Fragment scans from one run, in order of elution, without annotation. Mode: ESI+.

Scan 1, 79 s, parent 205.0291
mz_array <- c(98.975, 106.991, 145.005, 158.006, 163.018, 163.107, 165.015, 181.028, 186.034, 203.062)
intensity_array <- c(7, 11, 41, 11, 100, 8, 11, 32, 7, 8)

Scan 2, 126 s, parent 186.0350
mz_array <- c(98.972, 101.018, 102.997, 121.009, 145.009, 145.954, 162.987, 163.019, 164.022, 181.028)
intensity_array <- c(8, 9, 11, 9, 56, 8, 7, 100, 7, 13)

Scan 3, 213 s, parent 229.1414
mz_array <- c(98.979, 138.963, 145.004, 163.021, 181.031, 186.056, 208.973, 226.975, 229.141)
intensity_array <- c(8, 4, 7, 16, 3, 5, 4, 3, 100)

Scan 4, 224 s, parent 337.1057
mz_array <- c(164.874, 166.959, 198.981, 223.093, 293.030, 293.168, 307.384, 308.898, 337.106)
intensity_array <- c(23, 15, 15, 15, 15, 10, 16, 11, 100)

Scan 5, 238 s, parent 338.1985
mz_array <- c(138.073, 157.082, 163.114, 208.950, 249.151, 291.093, 292.135, 293.176, 303.173, 338.197)
intensity_array <- c(19, 22, 25, 22, 27, 27, 26, 37, 24, 100)

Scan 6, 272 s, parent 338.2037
mz_array <- c(158.146, 249.146, 285.081, 293.169, 327.163, 336.252, 338.201)
intensity_array <- c(19, 11, 14, 100, 16, 11, 43)

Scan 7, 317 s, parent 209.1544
mz_array <- c(122.093, 124.077, 135.086, 137.094, 153.094, 192.175, 207.141, 207.172, 207.192, 209.153)
intensity_array <- c(13, 12, 12, 10, 22, 11, 10, 21, 32, 100)

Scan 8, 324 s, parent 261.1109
mz_array <- c(84.917, 133.060, 147.090, 163.106, 174.109, 185.132, 187.081, 259.130, 259.201, 261.110)
intensity_array <- c(3, 3, 3, 4, 3, 4, 3, 3, 6, 100)

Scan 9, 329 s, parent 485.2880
mz_array <- c(213.162, 227.143, 319.247, 337.254, 412.282, 430.295, 448.305, 466.315, 467.310, 470.283)
intensity_array <- c(38, 34, 40, 100, 44, 43, 44, 50, 38, 58)

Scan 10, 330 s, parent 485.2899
mz_array <- c(229.160, 261.104, 323.701, 379.285, 412.286, 430.290, 431.300, 448.307, 449.311, 466.315)
intensity_array <- c(48, 50, 49, 42, 97, 52, 45, 89, 47, 100)

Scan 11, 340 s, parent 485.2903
mz_array <- c(319.243, 337.253, 412.284, 413.281, 430.293, 431.297, 466.315, 467.322, 470.286, 485.292)
intensity_array <- c(41, 76, 100, 37, 43, 30, 97, 50, 44, 56)

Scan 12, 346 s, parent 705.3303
mz_array <- c(261.080, 279.090, 297.103, 357.091, 393.114, 483.207, 484.210, 541.164, 597.228, 653.290)
intensity_array <- c(30, 54, 31, 18, 36, 100, 30, 19, 21, 34)

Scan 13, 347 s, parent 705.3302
mz_array <- c(261.079, 279.091, 297.103, 298.105, 393.112, 483.207, 484.209, 485.214, 597.226, 653.291)
intensity_array <- c(24, 33, 26, 21, 27, 100, 32, 30, 21, 25)

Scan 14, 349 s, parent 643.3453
mz_array <- c(279.091, 299.139, 333.167, 334.170, 335.177, 337.104, 337.156, 337.196, 338.108, 423.660)
intensity_array <- c(4, 3, 100, 26, 6, 14, 7, 4, 6, 4)

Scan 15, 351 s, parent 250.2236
mz_array <- c(119.084, 137.095, 145.099, 163.110, 168.151, 221.122, 229.158, 233.190, 248.212, 250.222)
intensity_array <- c(34, 25, 29, 42, 25, 28, 26, 26, 52, 100)

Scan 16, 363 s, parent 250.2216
mz_array <- c(129.067, 136.091, 149.099, 150.100, 156.092, 162.100, 163.112, 189.092, 234.161, 248.132)
intensity_array <- c(66, 59, 100, 49, 45, 47, 50, 46, 48, 61)

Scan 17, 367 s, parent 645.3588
mz_array <- c(220.104, 267.196, 333.167, 334.170, 335.183, 336.187, 337.104, 337.190, 338.109, 643.257)
intensity_array <- c(4, 4, 88, 27, 100, 14, 32, 5, 6, 4)

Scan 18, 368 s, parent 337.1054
mz_array <- c(123.078, 156.985, 260.132, 293.171, 317.168, 334.743, 335.183, 335.245, 335.295, 337.105)
intensity_array <- c(7, 5, 5, 14, 7, 5, 86, 7, 26, 100)

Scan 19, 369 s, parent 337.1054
mz_array <- c(173.093, 258.131, 277.138, 293.176, 301.177, 317.285, 334.176, 335.183, 335.296, 337.105)
intensity_array <- c(5, 4, 6, 4, 8, 4, 7, 29, 11, 100)

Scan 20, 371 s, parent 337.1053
mz_array <- c(148.087, 189.104, 223.153, 229.086, 253.139, 293.171, 317.283, 335.184, 335.294, 337.105)
intensity_array <- c(3, 3, 3, 3, 3, 4, 4, 21, 6, 100)

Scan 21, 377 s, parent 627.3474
mz_array <- c(315.198, 317.173, 317.225, 318.143, 318.300, 321.204, 333.169, 334.171, 335.181, 337.099)
intensity_array <- c(4, 5, 4, 5, 17, 6, 100, 30, 5, 8)

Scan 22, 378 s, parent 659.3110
mz_array <- c(333.167, 334.168, 349.141, 350.146, 351.144, 367.143, 368.148, 385.154, 386.163, 659.310)
intensity_array <- c(58, 13, 100, 23, 16, 73, 16, 32, 14, 78)

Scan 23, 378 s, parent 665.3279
mz_array <- c(297.113, 299.086, 333.164, 353.161, 354.154, 355.149, 356.152, 645.317, 646.324, 665.324)
intensity_array <- c(9, 39, 25, 11, 8, 100, 25, 19, 11, 20)

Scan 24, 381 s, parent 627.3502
mz_array <- c(316.223, 317.173, 317.225, 318.246, 318.306, 333.165, 334.174, 335.182, 336.190, 337.103)
intensity_array <- c(7, 15, 8, 10, 11, 100, 27, 8, 12, 25)

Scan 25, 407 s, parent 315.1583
mz_array <- c(95.083, 105.034, 117.073, 148.126, 149.060, 264.269, 277.135, 282.276, 290.045, 300.290)
intensity_array <- c(14, 17, 9, 9, 100, 13, 11, 21, 10, 32)

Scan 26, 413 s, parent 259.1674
mz_array <- c(116.900, 121.088, 134.092, 149.132, 185.115, 219.135, 220.142, 237.148, 257.243, 259.166)
intensity_array <- c(20, 27, 28, 19, 18, 100, 41, 25, 23, 33)

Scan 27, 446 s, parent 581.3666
mz_array <- c(301.139, 303.193, 327.314, 333.169, 337.111, 347.158, 394.180, 450.972, 559.150, 581.363)
intensity_array <- c(12, 8, 8, 16, 13, 8, 8, 9, 7, 100)

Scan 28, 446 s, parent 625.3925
mz_array <- c(172.851, 183.105, 325.277, 327.073, 333.171, 337.101, 365.140, 371.183, 623.379, 625.390)
intensity_array <- c(7, 7, 7, 8, 9, 12, 5, 7, 7, 100)

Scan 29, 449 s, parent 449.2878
mz_array <- c(189.090, 207.087, 217.150, 257.147, 312.247, 337.177, 412.360, 447.210, 447.333, 449.288)
intensity_array <- c(12, 9, 12, 9, 9, 10, 9, 10, 9, 100)

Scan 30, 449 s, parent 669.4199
mz_array <- c(165.158, 303.205, 323.319, 328.326, 340.095, 361.237, 365.137, 407.196, 408.195, 669.418)
intensity_array <- c(8, 8, 9, 10, 8, 9, 11, 9, 13, 100)

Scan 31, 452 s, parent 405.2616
mz_array <- c(119.054, 121.011, 191.111, 195.176, 211.167, 293.136, 319.696, 383.172, 403.236, 405.262)
intensity_array <- c(8, 13, 11, 10, 11, 9, 9, 12, 10, 100)

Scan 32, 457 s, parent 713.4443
mz_array <- c(107.087, 130.054, 145.030, 176.091, 310.316, 322.997, 337.109, 407.229, 710.501, 713.447)
intensity_array <- c(4, 4, 3, 3, 3, 4, 5, 3, 3, 100)

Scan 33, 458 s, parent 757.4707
mz_array <- c(177.119, 318.163, 328.318, 337.108, 421.228, 449.230, 513.759, 637.924, 753.543, 757.470)
intensity_array <- c(8, 5, 4, 7, 5, 9, 8, 7, 5, 100)

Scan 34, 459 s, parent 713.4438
mz_array <- c(271.156, 328.319, 333.176, 345.183, 380.351, 421.240, 569.392, 636.097, 709.489, 713.444)
intensity_array <- c(4, 5, 4, 5, 4, 5, 5, 4, 7, 100)

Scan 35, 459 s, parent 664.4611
mz_array <- c(135.117, 175.094, 177.110, 233.191, 265.254, 325.135, 337.106, 351.184, 354.339, 664.464)
intensity_array <- c(12, 16, 15, 16, 22, 13, 28, 12, 26, 100)

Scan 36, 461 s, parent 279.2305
mz_array <- c(112.077, 121.029, 149.024, 149.097, 150.027, 205.088, 259.170, 277.159, 277.254, 279.229)
intensity_array <- c(4, 4, 100, 4, 18, 11, 4, 7, 15, 12)

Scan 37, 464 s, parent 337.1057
mz_array <- c(123.116, 163.147, 175.150, 209.077, 299.164, 322.314, 334.307, 335.123, 335.178, 337.106)
intensity_array <- c(9, 12, 9, 10, 14, 21, 10, 20, 11, 100)

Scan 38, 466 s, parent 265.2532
mz_array <- c(109.102, 126.089, 135.078, 136.109, 149.023, 247.245, 248.235, 249.222, 263.236, 265.252)
intensity_array <- c(37, 38, 36, 36, 38, 46, 65, 36, 46, 100)

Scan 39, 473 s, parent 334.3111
mz_array <- c(149.060, 169.110, 242.913, 260.729, 263.230, 293.178, 305.237, 332.259, 332.332, 334.310)
intensity_array <- c(23, 11, 8, 9, 8, 10, 9, 10, 8, 100)

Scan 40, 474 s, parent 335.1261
mz_array <- c(135.092, 149.060, 165.066, 280.262, 314.825, 317.265, 319.271, 333.166, 333.342, 335.127)
intensity_array <- c(4, 8, 4, 4, 4, 4, 5, 29, 4, 100)

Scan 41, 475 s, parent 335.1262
mz_array <- c(135.114, 152.106, 169.073, 175.112, 239.235, 318.273, 333.168, 333.237, 333.274, 335.126)
intensity_array <- c(7, 9, 9, 8, 13, 12, 73, 15, 14, 100)

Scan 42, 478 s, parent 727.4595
mz_array <- c(126.138, 223.207, 294.284, 310.306, 328.323, 336.326, 337.106, 613.409, 724.509, 727.462)
intensity_array <- c(5, 5, 5, 12, 10, 5, 8, 5, 5, 100)

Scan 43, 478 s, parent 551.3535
mz_array <- c(273.186, 277.216, 301.141, 303.143, 310.314, 328.326, 339.230, 465.251, 533.344, 551.355)
intensity_array <- c(9, 9, 35, 8, 11, 7, 8, 7, 7, 100)

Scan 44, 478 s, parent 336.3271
mz_array <- c(142.125, 249.161, 253.081, 275.717, 278.259, 304.046, 318.318, 334.256, 334.310, 336.326)
intensity_array <- c(8, 9, 18, 9, 8, 9, 11, 9, 36, 100)

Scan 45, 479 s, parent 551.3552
mz_array <- c(199.099, 273.185, 277.145, 301.142, 328.323, 355.126, 361.148, 412.744, 465.247, 551.355)
intensity_array <- c(6, 5, 6, 14, 7, 5, 5, 6, 5, 100)

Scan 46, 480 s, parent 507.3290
mz_array <- c(104.105, 125.000, 184.072, 233.075, 301.142, 302.145, 303.148, 365.306, 367.285, 507.329)
intensity_array <- c(15, 6, 25, 6, 100, 19, 5, 5, 7, 93)

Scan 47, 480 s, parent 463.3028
mz_array <- c(156.072, 182.188, 209.194, 214.123, 329.217, 338.172, 445.178, 461.282, 461.318, 463.302)
intensity_array <- c(6, 6, 7, 5, 6, 5, 5, 7, 5, 100)

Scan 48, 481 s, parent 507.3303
mz_array <- c(142.065, 184.072, 200.104, 283.224, 301.142, 302.146, 365.308, 367.286, 421.220, 507.330)
intensity_array <- c(6, 8, 6, 6, 37, 5, 4, 5, 4, 100)

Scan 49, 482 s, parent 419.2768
mz_array <- c(182.071, 209.191, 210.194, 211.197, 293.139, 302.181, 393.251, 404.354, 417.124, 419.276)
intensity_array <- c(7, 67, 15, 8, 10, 9, 7, 11, 8, 100)

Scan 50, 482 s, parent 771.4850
mz_array <- c(184.074, 204.091, 212.062, 310.311, 360.331, 361.330, 378.337, 767.588, 769.596, 771.484)
intensity_array <- c(27, 7, 7, 9, 12, 8, 11, 7, 8, 100)

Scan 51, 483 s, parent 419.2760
mz_array <- c(142.061, 155.085, 159.115, 209.190, 210.194, 227.199, 273.213, 315.739, 404.350, 419.278)
intensity_array <- c(5, 5, 5, 61, 10, 5, 5, 5, 7, 100)

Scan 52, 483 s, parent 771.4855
mz_array <- c(168.081, 184.073, 329.327, 330.335, 360.326, 361.334, 375.244, 517.236, 769.588, 771.486)
intensity_array <- c(3, 8, 3, 3, 5, 3, 5, 4, 7, 100)

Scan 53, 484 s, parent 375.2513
mz_array <- c(107.082, 119.082, 295.189, 330.314, 342.316, 358.316, 360.326, 361.330, 373.350, 375.249)
intensity_array <- c(3, 3, 3, 5, 4, 3, 100, 11, 3, 21)

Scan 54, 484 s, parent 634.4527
mz_array <- c(301.139, 336.323, 337.110, 337.323, 354.334, 355.336, 423.302, 491.281, 617.422, 634.450)
intensity_array <- c(24, 21, 27, 19, 20, 20, 22, 21, 21, 100)

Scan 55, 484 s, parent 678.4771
mz_array <- c(147.081, 324.324, 333.163, 337.100, 348.345, 354.332, 365.143, 378.331, 661.451, 678.469)
intensity_array <- c(16, 25, 14, 26, 14, 23, 25, 14, 17, 100)

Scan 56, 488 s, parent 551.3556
mz_array <- c(156.077, 170.091, 186.088, 199.099, 324.326, 342.337, 425.214, 465.246, 466.240, 551.356)
intensity_array <- c(2, 1, 2, 2, 3, 2, 2, 3, 2, 100)

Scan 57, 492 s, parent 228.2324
mz_array <- c(151.040, 166.085, 185.102, 185.132, 191.178, 200.121, 209.152, 210.151, 212.145, 228.233)
intensity_array <- c(10, 7, 6, 7, 6, 7, 12, 7, 12, 100)

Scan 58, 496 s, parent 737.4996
mz_array <- c(184.077, 324.325, 336.331, 355.152, 362.341, 390.169, 480.806, 565.509, 735.452, 737.499)
intensity_array <- c(11, 11, 13, 7, 21, 7, 7, 6, 6, 100)

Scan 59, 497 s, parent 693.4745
mz_array <- c(184.072, 324.331, 336.324, 342.338, 355.333, 362.342, 363.342, 380.349, 381.354, 693.475)
intensity_array <- c(11, 10, 11, 16, 10, 91, 35, 62, 15, 100)

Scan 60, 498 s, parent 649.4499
mz_array <- c(324.322, 336.330, 337.106, 350.339, 351.337, 362.342, 363.347, 364.352, 380.356, 649.450)
intensity_array <- c(8, 17, 11, 13, 9, 26, 15, 9, 9, 100)

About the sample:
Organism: Tunicata
Mass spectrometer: Bruker Maxis qTOF
Preparation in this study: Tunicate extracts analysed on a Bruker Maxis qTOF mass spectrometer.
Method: Bruker Maxis qTOF
Setting: South Africa marine collection
Material: tunicate extract
Project: South African Tunicate Collection
Keywords: Tunicates
